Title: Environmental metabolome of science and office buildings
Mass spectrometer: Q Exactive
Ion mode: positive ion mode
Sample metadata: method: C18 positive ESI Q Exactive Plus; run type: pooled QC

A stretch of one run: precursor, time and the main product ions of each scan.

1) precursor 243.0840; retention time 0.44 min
      M/Z      Int.
===================
 243.0833       999
 225.1598       149
 225.1246       147
  70.0652       107
 165.0908       100
 114.0913        78
  99.0440        76
 113.0597        75
 214.0553        74
 115.0868        71
 226.1430        70
  95.0490        69
 114.0549        67
 197.1289        66
 155.0701        65
 123.0804        65
  84.0443        64
  95.0855        62
 221.0238        61
 226.1071        60
  81.0698        59
 101.0597        59

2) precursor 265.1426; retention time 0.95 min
      M/Z      Int.
===================
 265.1465       999
 175.0755       308
 247.1325       303
 135.0803       299
 223.0941       275
 203.1061       215
 225.1096       209
 165.0908       200
 187.1117       196
 209.0413       192
  95.0854       190
 161.0959       186
 159.1167       183
 119.0854       181
 109.0648       172
  99.0439       168
 159.0803       165
 229.1235       153
 201.1277       152
 105.0697       151
  93.0700       148
  95.0491       145

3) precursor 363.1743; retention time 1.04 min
      M/Z      Int.
===================
 303.1412       999
 167.0702       238
 304.1448        88

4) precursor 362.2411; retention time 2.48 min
      M/Z      Int.
===================
 362.2409       999
 305.1569        52

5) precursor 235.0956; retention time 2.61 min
      M/Z      Int.
===================
 235.0946       999
 173.0594       107
 217.1217        95
 114.0913        91
 120.0805        90
 175.0747        85
 175.1116        72
 145.0645        69
 189.0905        67
 217.0844        63
 147.0807        62
  95.0855        61
 187.0751        58
 189.1275        58
  99.0439        55
 101.0597        54
  95.0491        54
 109.0646        54
 211.9412        51
 148.0748        51
  91.0540        48
  81.0698        48

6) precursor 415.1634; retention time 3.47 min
      M/Z      Int.
===================
 245.0694       999
 263.0800       660
 415.1621       584
 227.0586       229
 268.0854       138
  89.0597        79
 246.0730        65
 286.0961        62
 264.0835        41
 133.0859        40
  87.0440        26
 259.0602        22

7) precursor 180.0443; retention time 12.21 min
      M/Z      Int.
===================
  56.9651       999
 116.9718       976
 139.9878       781
  97.9913       597
 116.0019       263
 113.9637       239
 111.9683       182
 131.9743       114
 139.0178        98
 129.9790        73
 157.9737        72
  98.9610        71
  72.9371        51
 154.9902        51
 139.9645        50
 148.9618        47
 155.9745        40
 147.0440        37
  70.9418        36
 156.9751        31
 134.0126        29
 171.9780        29
